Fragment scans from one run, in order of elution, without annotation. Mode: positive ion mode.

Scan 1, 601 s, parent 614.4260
(89.064,2)
(133.087,3)
(227.201,100)
(228.206,8)
(271.229,2)
(597.419,1)

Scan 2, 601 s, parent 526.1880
(65.020,2)
(89.057,2)
(125.103,1)
(133.084,2)
(133.093,1)
(173.081,1)
(227.202,100)
(227.754,1)
(228.204,6)
(228.214,6)
(258.136,1)
(282.318,1)
(287.146,1)
(309.207,3)
(352.148,1)
(353.198,1)
(358.250,2)
(416.261,1)

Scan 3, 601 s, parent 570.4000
(89.059,1)
(133.086,2)
(227.201,100)
(228.204,11)

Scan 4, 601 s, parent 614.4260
(133.087,4)
(177.109,1)
(227.201,100)
(228.203,7)
(228.216,2)
(271.238,1)

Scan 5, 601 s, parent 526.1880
(89.059,5)
(109.072,4)
(123.049,5)
(159.102,7)
(169.056,4)
(194.145,4)
(227.199,100)
(227.215,21)
(228.205,11)
(228.217,3)
(255.086,4)
(286.215,4)
(329.193,4)
(341.188,6)
(371.157,4)
(467.202,3)
(485.342,3)
(498.798,3)

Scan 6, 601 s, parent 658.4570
(89.061,3)
(133.085,4)
(133.093,1)
(177.111,2)
(227.200,100)
(228.203,12)
(271.229,2)
(359.283,1)
(641.448,2)

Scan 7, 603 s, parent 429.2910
(91.059,25)
(138.068,33)
(152.112,39)
(205.053,17)
(205.145,45)
(213.061,18)
(317.100,100)
(318.115,18)
(347.267,20)
(371.162,57)
(371.172,22)
(372.172,39)
(388.186,16)
(389.232,20)
(389.247,26)
(392.319,22)
(411.183,27)
(413.161,19)

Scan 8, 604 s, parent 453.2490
(326.271,1)
(371.162,100)
(372.169,15)

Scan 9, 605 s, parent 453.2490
(371.163,100)
(372.166,11)

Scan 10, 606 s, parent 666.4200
(107.084,1)
(184.074,100)
(185.090,1)
(275.211,1)
(345.135,1)
(350.267,1)
(351.360,2)
(371.153,4)
(371.162,1)
(411.147,2)
(431.133,1)
(452.271,1)
(483.200,2)
(524.669,1)
(538.268,1)
(585.143,3)
(590.804,3)
(613.404,1)

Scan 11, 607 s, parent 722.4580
(192.109,52)
(262.151,45)
(356.767,100)
(371.164,86)
(408.195,48)
(452.494,38)
(452.858,62)
(471.320,41)
(531.489,41)
(548.355,62)
(583.265,41)
(591.813,60)
(613.171,38)
(681.337,43)
(681.417,52)
(683.367,66)
(687.330,91)
(705.408,41)

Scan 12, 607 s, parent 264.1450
(120.049,2)
(140.106,2)
(143.094,3)
(165.026,3)
(178.081,3)
(207.107,6)
(208.110,8)
(208.122,7)
(209.099,3)
(221.124,100)
(222.109,2)
(222.120,8)
(222.134,10)
(223.142,5)
(234.129,6)
(235.135,26)
(249.144,4)
(249.155,5)

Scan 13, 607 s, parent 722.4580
(123.084,42)
(124.996,29)
(184.075,35)
(233.177,35)
(426.250,29)
(440.502,32)
(473.312,100)
(477.274,29)
(511.804,49)
(524.706,29)
(548.859,29)
(560.559,90)
(606.166,30)
(612.647,29)
(636.373,43)
(681.365,55)
(687.311,71)
(706.515,41)

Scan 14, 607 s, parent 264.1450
(158.097,5)
(162.139,4)
(179.013,4)
(181.098,6)
(192.096,7)
(209.105,5)
(209.134,5)
(221.120,100)
(221.274,4)
(222.117,18)
(222.128,36)
(222.142,5)
(234.130,4)
(235.065,4)
(235.144,24)
(236.118,4)
(237.155,5)
(250.175,9)

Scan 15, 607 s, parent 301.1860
(91.057,6)
(105.069,7)
(105.076,4)
(109.104,3)
(109.110,4)
(117.072,9)
(118.075,6)
(131.085,42)
(131.094,7)
(133.102,100)
(134.103,13)
(143.087,5)
(147.116,13)
(159.120,6)
(173.133,26)
(173.143,8)
(185.131,5)
(186.137,4)

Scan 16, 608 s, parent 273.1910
(79.054,16)
(83.085,22)
(115.056,14)
(117.073,18)
(127.065,16)
(182.094,22)
(182.107,55)
(199.146,28)
(225.864,27)
(229.102,22)
(229.114,41)
(244.116,16)
(245.121,60)
(247.950,16)
(256.275,36)
(257.094,18)
(258.130,24)
(259.137,100)

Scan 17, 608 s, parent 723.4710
(322.237,35)
(323.235,37)
(335.219,46)
(374.169,37)
(403.101,32)
(496.265,58)
(552.059,41)
(554.254,48)
(554.341,45)
(578.359,46)
(580.341,53)
(591.856,38)
(618.776,35)
(619.287,35)
(682.192,35)
(695.366,100)
(709.818,86)
(710.042,41)

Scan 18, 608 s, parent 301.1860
(91.053,5)
(105.070,8)
(109.102,20)
(117.071,7)
(118.078,4)
(131.086,54)
(133.101,100)
(133.109,42)
(134.104,6)
(135.124,6)
(143.089,7)
(147.113,5)
(147.119,6)
(159.115,4)
(173.132,33)
(173.140,11)
(185.128,7)
(259.153,5)

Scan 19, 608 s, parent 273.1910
(88.076,18)
(105.070,14)
(105.075,34)
(120.083,14)
(133.103,18)
(137.141,21)
(148.088,22)
(148.100,100)
(182.095,33)
(202.082,17)
(203.114,20)
(216.091,17)
(217.123,16)
(230.112,44)
(233.188,25)
(245.132,22)
(258.127,22)
(259.133,86)

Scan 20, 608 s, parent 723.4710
(192.179,44)
(218.157,47)
(228.845,44)
(259.138,47)
(291.247,58)
(343.213,53)
(345.407,47)
(371.150,53)
(371.166,100)
(374.175,78)
(427.465,73)
(445.294,51)
(629.302,53)
(630.662,53)
(637.270,69)
(682.376,56)
(711.508,62)
(715.887,93)

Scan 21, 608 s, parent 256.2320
(81.072,12)
(88.079,6)
(95.085,7)
(102.092,16)
(102.131,8)
(116.108,5)
(117.064,9)
(129.072,7)
(131.082,6)
(132.088,15)
(134.111,11)
(144.144,5)
(171.118,11)
(172.169,100)
(173.134,9)
(199.126,7)
(200.202,5)
(214.092,5)

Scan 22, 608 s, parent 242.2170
(85.106,65)
(88.077,52)
(98.979,36)
(102.089,56)
(107.050,30)
(114.957,64)
(115.051,42)
(116.104,82)
(116.110,100)
(118.955,38)
(130.124,59)
(130.132,62)
(142.076,35)
(159.114,45)
(166.058,40)
(169.096,32)
(201.209,64)
(224.246,82)

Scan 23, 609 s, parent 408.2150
(71.086,4)
(100.044,7)
(131.088,2)
(135.120,1)
(197.219,2)
(205.987,2)
(228.258,2)
(228.272,13)
(249.232,2)
(268.151,2)
(310.274,100)
(311.278,10)
(327.151,1)
(363.122,1)
(367.199,2)
(367.232,3)
(368.212,2)
(368.226,2)

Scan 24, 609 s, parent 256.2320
(67.057,7)
(72.052,9)
(81.073,7)
(84.084,11)
(88.073,8)
(93.068,6)
(102.090,12)
(107.063,15)
(134.105,8)
(143.081,11)
(170.095,8)
(171.102,8)
(172.169,100)
(173.121,13)
(173.177,11)
(186.184,9)
(199.139,8)
(214.219,7)

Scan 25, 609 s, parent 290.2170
(109.105,89)
(121.089,37)
(137.135,79)
(146.077,42)
(151.011,50)
(161.133,43)
(163.041,37)
(164.109,65)
(175.150,43)
(189.122,77)
(191.128,49)
(201.172,51)
(248.065,36)
(248.132,55)
(261.122,55)
(272.234,52)
(275.174,100)
(277.190,43)

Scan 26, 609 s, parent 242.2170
(57.032,13)
(71.090,20)
(77.043,13)
(85.101,11)
(88.077,38)
(93.081,11)
(95.084,13)
(102.091,100)
(107.087,11)
(116.099,11)
(116.109,52)
(116.968,13)
(130.117,12)
(130.122,10)
(142.124,16)
(161.021,18)
(197.157,13)
(225.163,20)

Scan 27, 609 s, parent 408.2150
(100.037,13)
(100.042,17)
(100.049,4)
(226.268,3)
(228.267,15)
(229.269,6)
(273.174,8)
(307.226,3)
(310.274,100)
(311.265,6)
(311.281,22)
(311.306,3)
(323.076,4)
(327.100,3)
(327.136,4)
(338.985,3)
(367.239,6)
(408.214,6)

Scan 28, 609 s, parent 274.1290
(79.052,4)
(105.068,36)
(105.076,7)
(106.075,4)
(118.065,5)
(129.102,3)
(182.098,100)
(183.096,5)
(183.110,6)
(197.125,5)
(218.107,6)
(219.113,4)
(232.100,4)
(232.173,5)
(244.109,6)
(256.270,5)
(259.135,12)
(259.145,8)

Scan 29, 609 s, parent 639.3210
(147.106,69)
(185.138,42)
(257.163,36)
(263.211,39)
(313.116,37)
(315.054,34)
(412.229,40)
(415.227,100)
(493.963,60)
(509.286,78)
(511.348,36)
(527.213,36)
(532.353,36)
(538.435,40)
(579.345,43)
(622.179,46)
(628.319,45)
(630.133,36)

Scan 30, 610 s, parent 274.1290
(105.070,65)
(105.076,22)
(136.121,5)
(179.086,8)
(179.103,4)
(181.096,4)
(182.094,61)
(182.102,100)
(183.098,6)
(205.102,6)
(218.109,4)
(219.105,9)
(245.120,4)
(258.136,5)
(259.099,4)
(259.132,9)
(259.155,4)
(260.160,6)

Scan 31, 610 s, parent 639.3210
(215.133,90)
(327.128,65)
(355.254,90)
(426.005,84)
(441.360,94)
(446.925,84)
(458.401,68)
(484.372,65)
(538.236,100)
(546.426,65)
(557.420,100)
(558.104,71)
(590.607,65)
(595.316,74)
(601.310,74)
(615.630,65)
(621.303,84)
(622.338,68)

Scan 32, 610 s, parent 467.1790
(105.040,12)
(149.128,11)
(198.965,30)
(210.982,12)
(242.959,35)
(242.973,11)
(282.861,10)
(290.255,25)
(311.091,76)
(312.103,11)
(322.263,13)
(355.076,100)
(355.093,54)
(356.088,35)
(367.683,13)
(385.177,23)
(425.275,11)
(445.285,13)

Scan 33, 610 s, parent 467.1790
(109.104,9)
(172.052,10)
(198.964,46)
(235.075,7)
(238.089,7)
(242.961,56)
(305.897,11)
(311.092,70)
(313.294,12)
(314.253,7)
(339.224,11)
(342.160,7)
(345.188,6)
(355.083,100)
(385.179,16)
(386.181,10)
(431.791,10)
(439.302,8)

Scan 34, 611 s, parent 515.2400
(135.085,60)
(177.122,56)
(237.051,56)
(243.072,42)
(267.198,54)
(273.181,70)
(299.182,46)
(313.098,72)
(371.163,92)
(381.113,42)
(389.185,100)
(428.194,72)
(433.139,86)
(434.329,44)
(440.309,48)
(487.108,48)
(493.782,98)
(497.359,46)

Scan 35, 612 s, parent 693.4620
(134.095,39)
(236.148,47)
(241.072,43)
(273.127,71)
(398.172,51)
(441.224,41)
(449.925,75)
(465.726,51)
(467.211,78)
(485.176,100)
(489.227,41)
(509.701,43)
(512.349,53)
(581.225,53)
(603.631,69)
(612.047,63)
(648.121,43)
(685.354,49)

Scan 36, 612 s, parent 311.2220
(57.070,35)
(90.978,32)
(92.056,35)
(93.067,57)
(123.118,65)
(132.052,36)
(133.065,34)
(140.085,100)
(160.115,34)
(172.114,85)
(188.110,57)
(212.155,46)
(223.105,68)
(255.161,41)
(281.137,69)
(293.191,34)
(294.213,37)
(296.160,36)

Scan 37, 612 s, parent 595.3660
(163.114,48)
(198.967,42)
(296.265,44)
(309.286,50)
(314.161,42)
(323.203,83)
(328.823,48)
(331.183,73)
(363.085,56)
(414.200,40)
(434.260,44)
(492.996,63)
(498.105,63)
(526.226,100)
(547.299,67)
(554.338,63)
(557.158,54)
(559.382,46)

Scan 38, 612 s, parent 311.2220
(84.091,38)
(91.063,82)
(93.033,40)
(119.054,46)
(123.114,66)
(161.044,57)
(165.075,100)
(172.070,38)
(185.094,40)
(201.148,42)
(239.077,51)
(248.089,63)
(264.121,42)
(271.120,43)
(279.120,46)
(294.223,71)
(296.170,63)
(297.176,80)

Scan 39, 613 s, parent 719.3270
(136.104,1)
(158.089,1)
(290.168,1)
(371.165,21)
(371.189,1)
(372.162,5)
(383.205,1)
(407.258,1)
(473.273,1)
(491.175,1)
(511.431,1)
(547.301,1)
(548.332,1)
(633.379,1)
(635.429,1)
(678.370,1)
(690.934,2)
(719.336,100)

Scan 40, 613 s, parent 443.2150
(82.949,48)
(97.044,54)
(151.104,60)
(163.157,73)
(167.103,52)
(196.123,46)
(209.175,75)
(217.108,52)
(233.070,58)
(250.182,77)
(261.176,48)
(275.112,100)
(315.164,65)
(325.329,50)
(332.114,65)
(408.259,48)
(416.169,48)
(425.232,56)

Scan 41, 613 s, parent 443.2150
(55.056,36)
(71.087,63)
(147.121,63)
(179.098,38)
(192.945,38)
(219.174,33)
(243.180,100)
(244.145,35)
(244.158,44)
(268.298,48)
(285.163,33)
(317.248,43)
(321.120,41)
(333.181,54)
(398.283,44)
(402.252,54)
(407.334,40)
(429.289,48)

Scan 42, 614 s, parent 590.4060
(85.101,11)
(89.060,42)
(133.087,78)
(165.089,34)
(174.065,20)
(177.115,36)
(221.167,14)
(235.137,14)
(247.204,30)
(266.166,15)
(291.235,100)
(335.228,11)
(336.264,12)
(371.168,13)
(403.247,12)
(567.840,19)
(573.387,14)
(574.401,15)

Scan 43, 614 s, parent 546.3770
(85.099,11)
(89.059,35)
(121.064,17)
(133.088,100)
(165.085,21)
(165.097,49)
(177.115,33)
(209.116,18)
(247.207,24)
(247.220,21)
(291.225,38)
(291.238,21)
(335.256,11)
(383.112,11)
(403.240,39)
(424.146,10)
(504.838,26)
(529.381,15)

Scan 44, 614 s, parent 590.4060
(89.058,40)
(121.065,21)
(131.079,19)
(133.086,90)
(133.093,43)
(165.090,46)
(177.109,49)
(177.120,21)
(221.134,17)
(235.143,20)
(247.210,32)
(291.231,100)
(315.190,18)
(359.214,15)
(422.276,19)
(447.248,20)
(573.396,27)
(574.427,15)

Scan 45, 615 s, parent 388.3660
(91.054,30)
(91.060,13)
(92.059,1)
(107.049,1)
(221.148,3)
(221.159,1)
(234.223,1)
(243.117,1)
(274.147,1)
(282.872,2)
(296.334,100)
(297.328,3)
(297.349,8)
(307.305,2)
(307.319,2)
(347.202,2)
(347.261,2)
(360.300,1)

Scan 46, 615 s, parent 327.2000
(85.106,46)
(109.032,85)
(112.118,46)
(131.020,52)
(138.044,59)
(149.125,44)
(161.071,54)
(205.075,52)
(213.777,44)
(225.076,48)
(258.023,83)
(262.142,46)
(274.104,44)
(281.212,56)
(285.219,89)
(286.219,100)
(299.232,78)
(321.029,44)

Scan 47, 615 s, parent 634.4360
(89.061,38)
(133.086,100)
(133.093,25)
(165.093,17)
(177.109,31)
(177.119,38)
(177.125,16)
(233.188,17)
(235.132,20)
(265.180,27)
(289.248,20)
(291.230,79)
(292.240,25)
(309.197,22)
(335.267,30)
(573.414,18)
(617.444,32)
(618.422,25)

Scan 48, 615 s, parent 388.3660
(91.050,19)
(91.056,72)
(92.063,5)
(142.980,3)
(145.109,4)
(223.086,5)
(223.972,6)
(265.150,5)
(283.179,4)
(296.295,4)
(296.330,100)
(296.345,43)
(297.330,12)
(297.342,8)
(307.311,18)
(315.196,3)
(343.209,5)
(348.237,5)

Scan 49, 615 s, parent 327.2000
(92.060,41)
(110.105,71)
(111.112,43)
(111.118,47)
(172.086,55)
(221.132,50)
(221.220,48)
(226.885,48)
(228.176,67)
(229.097,48)
(239.070,59)
(239.146,48)
(271.204,78)
(281.129,50)
(284.235,76)
(309.201,52)
(313.141,48)
(327.197,100)

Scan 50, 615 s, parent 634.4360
(85.106,21)
(89.059,46)
(133.084,100)
(133.093,32)
(165.088,16)
(177.123,17)
(237.155,14)
(247.208,37)
(291.230,68)
(291.243,30)
(292.235,15)
(335.261,15)
(355.250,17)
(460.309,15)
(573.396,13)
(617.425,52)
(617.453,34)
(618.445,22)

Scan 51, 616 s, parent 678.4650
(87.046,32)
(89.063,42)
(133.084,78)
(133.091,93)
(175.102,20)
(177.111,24)
(245.201,23)
(247.207,28)
(291.225,34)
(291.237,74)
(335.260,42)
(335.273,25)
(403.235,20)
(535.303,27)
(535.333,33)
(661.450,100)
(661.488,22)
(662.460,23)

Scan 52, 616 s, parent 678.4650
(89.061,29)
(131.068,22)
(133.087,100)
(134.091,12)
(175.101,16)
(177.112,27)
(191.108,27)
(209.115,11)
(247.212,14)
(265.165,11)
(291.233,67)
(292.240,32)
(299.189,13)
(335.254,19)
(353.223,10)
(661.454,61)
(662.462,22)
(678.470,39)

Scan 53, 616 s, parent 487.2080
(156.005,1)
(365.146,100)
(367.282,2)
(372.166,2)
(383.155,4)
(386.814,1)
(407.283,1)
(470.249,1)

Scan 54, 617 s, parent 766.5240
(89.063,6)
(133.087,15)
(175.096,6)
(177.115,26)
(221.137,6)
(235.138,6)
(247.210,12)
(265.166,6)
(265.174,5)
(291.234,15)
(317.248,5)
(379.309,5)
(397.248,6)
(716.511,7)
(731.509,8)
(749.506,46)
(750.516,15)
(766.532,100)

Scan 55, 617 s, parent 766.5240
(87.043,11)
(89.060,17)
(131.074,9)
(133.088,44)
(163.119,7)
(175.098,8)
(177.113,11)
(177.121,14)
(247.206,12)
(255.158,5)
(291.230,9)
(335.261,9)
(590.960,7)
(666.381,9)
(749.503,33)
(749.541,8)
(750.500,21)
(766.531,100)

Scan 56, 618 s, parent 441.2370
(89.061,45)
(112.122,26)
(119.016,32)
(131.090,51)
(147.124,40)
(149.138,35)
(167.072,37)
(199.096,90)
(211.142,30)
(233.146,35)
(280.136,34)
(298.212,29)
(353.158,28)
(385.169,28)
(399.207,100)
(399.429,29)
(424.330,33)
(441.231,89)

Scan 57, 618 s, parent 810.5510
(89.061,16)
(133.091,7)
(177.111,10)
(177.122,4)
(219.123,5)
(221.148,5)
(247.207,4)
(317.266,3)
(463.785,7)
(529.333,3)
(599.428,5)
(726.139,5)
(761.282,4)
(793.527,16)
(793.557,13)
(794.532,25)
(801.368,4)
(810.558,100)

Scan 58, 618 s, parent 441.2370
(137.060,26)
(141.030,31)
(185.128,38)
(190.882,24)
(207.170,24)
(222.090,29)
(224.142,50)
(287.162,31)
(288.176,33)
(309.180,31)
(331.099,30)
(398.210,59)
(400.191,57)
(401.205,29)
(404.299,28)
(406.290,36)
(423.230,46)
(441.238,100)

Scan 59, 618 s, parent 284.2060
(119.051,23)
(156.098,28)
(165.170,16)
(171.110,27)
(172.116,100)
(172.121,36)
(192.095,27)
(204.143,17)
(209.119,18)
(212.142,23)
(213.160,44)
(233.072,15)
(236.067,16)
(240.177,24)
(243.247,27)
(255.131,41)
(266.184,27)
(266.199,28)

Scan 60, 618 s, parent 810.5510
(131.084,6)
(133.085,16)
(133.093,12)
(175.099,5)
(177.108,6)
(177.115,9)
(193.130,12)
(235.135,5)
(265.155,8)
(291.232,4)
(335.259,14)
(667.398,7)
(687.956,6)
(743.377,5)
(793.536,54)
(793.564,17)
(794.536,13)
(810.557,100)

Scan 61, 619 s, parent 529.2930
(134.093,16)
(171.092,13)
(238.125,11)
(287.198,12)
(365.141,100)
(365.155,61)
(365.172,19)
(366.157,22)
(445.257,20)
(448.162,12)
(455.035,13)
(486.762,15)
(488.236,54)
(488.255,19)
(489.231,82)
(489.259,14)
(493.276,13)
(510.273,14)

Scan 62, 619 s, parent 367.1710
(80.978,7)
(100.988,7)
(124.939,32)
(137.045,9)
(149.091,11)
(177.940,8)
(183.121,9)
(185.100,6)
(193.083,13)
(193.124,8)
(199.146,12)
(247.153,11)
(256.090,7)
(294.144,9)
(326.236,7)
(327.229,100)
(328.244,10)
(350.213,11)

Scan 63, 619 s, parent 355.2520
(117.070,25)
(124.080,18)
(132.016,31)
(213.880,24)
(223.123,20)
(225.167,30)
(235.151,21)
(245.238,21)
(253.113,34)
(254.865,100)
(254.880,21)
(257.146,17)
(271.205,27)
(293.153,23)
(314.236,34)
(314.259,23)
(315.225,29)
(355.250,20)

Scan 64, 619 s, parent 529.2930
(114.100,6)
(121.072,6)
(131.050,8)
(133.087,8)
(277.027,5)
(291.235,9)
(292.302,5)
(295.184,6)
(365.148,100)
(366.137,6)
(367.197,9)
(419.232,8)
(425.162,5)
(431.240,9)
(487.229,10)
(487.367,12)
(488.234,39)
(489.239,19)

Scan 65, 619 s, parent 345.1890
(73.088,41)
(121.033,48)
(134.121,44)
(137.134,43)
(164.931,61)
(185.097,100)
(192.038,43)
(215.151,44)
(233.073,56)
(233.115,76)
(245.111,74)
(249.064,98)
(252.079,39)
(272.160,44)
(295.221,39)
(304.272,80)
(327.298,72)
(345.191,43)

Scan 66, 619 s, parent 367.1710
(105.071,6)
(121.066,9)
(124.937,25)
(124.946,37)
(126.970,7)
(156.969,6)
(157.945,6)
(221.120,11)
(223.160,15)
(255.068,12)
(255.081,9)
(262.173,8)
(293.145,6)
(326.248,13)
(327.224,100)
(327.239,65)
(338.382,20)
(350.204,9)

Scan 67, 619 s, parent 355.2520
(142.084,54)
(164.862,58)
(167.068,51)
(177.152,36)
(193.157,35)
(198.089,41)
(214.951,38)
(219.120,36)
(231.131,71)
(236.138,36)
(245.036,75)
(254.874,100)
(255.865,90)
(262.002,80)
(297.046,65)
(309.208,71)
(314.266,36)
(338.224,54)

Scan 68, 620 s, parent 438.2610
(103.053,53)
(109.064,45)
(141.090,74)
(213.125,48)
(241.206,45)
(265.158,59)
(279.748,62)
(316.784,43)
(345.237,47)
(356.184,50)
(357.151,100)
(365.233,43)
(370.214,52)
(397.243,52)
(398.270,59)
(416.245,62)
(421.319,57)
(425.795,53)

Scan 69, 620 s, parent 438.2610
(127.144,35)
(144.095,37)
(145.101,85)
(156.987,66)
(159.115,34)
(239.143,39)
(296.319,51)
(297.189,44)
(307.176,51)
(323.104,41)
(357.183,100)
(357.325,37)
(364.174,55)
(371.162,41)
(392.329,42)
(399.152,77)

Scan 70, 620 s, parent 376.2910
(70.067,6)
(81.071,6)
(107.089,14)
(109.071,9)
(109.099,7)
(114.089,8)
(131.086,7)
(136.931,37)
(142.073,7)
(182.939,9)
(220.931,7)
(249.052,90)
(249.063,100)
(250.101,7)
(254.052,9)
(279.123,8)
(294.189,6)
(315.105,17)

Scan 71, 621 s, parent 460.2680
(98.986,36)
(207.205,34)
(208.959,49)
(210.966,77)
(235.141,63)
(239.001,81)
(253.013,92)
(267.029,100)
(279.022,64)
(279.047,41)
(281.053,43)
(302.850,39)
(321.076,45)
(335.092,71)
(335.106,65)
(367.193,49)
(379.153,51)
(416.322,39)

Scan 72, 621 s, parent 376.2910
(124.076,5)
(126.088,5)
(136.936,29)
(167.088,4)
(177.046,4)
(183.001,4)
(236.947,9)
(249.059,100)
(249.146,4)
(253.206,5)
(271.111,7)
(293.041,5)
(319.258,3)
(333.177,5)
(335.206,13)
(336.233,4)
(358.222,4)
(359.209,7)

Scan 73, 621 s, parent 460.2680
(194.939,19)
(196.955,15)
(208.952,13)
(210.970,17)
(251.003,33)
(265.013,41)
(267.037,32)
(267.046,33)
(267.106,23)
(279.031,25)
(284.216,15)
(318.086,17)
(333.009,15)
(335.097,25)
(337.119,22)
(377.136,14)
(379.161,100)
(379.179,26)

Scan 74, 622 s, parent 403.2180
(101.964,10)
(122.073,9)
(128.147,18)
(133.100,10)
(185.020,10)
(234.911,100)
(235.912,10)
(241.102,9)
(285.123,27)
(318.193,10)
(321.240,10)
(333.169,42)
(333.227,19)
(347.037,51)
(362.207,13)
(363.164,16)
(363.202,26)
(363.246,14)

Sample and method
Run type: blank
Project: CoverCrop RootExudates LCMS/MS DDA
Tags: cover crops
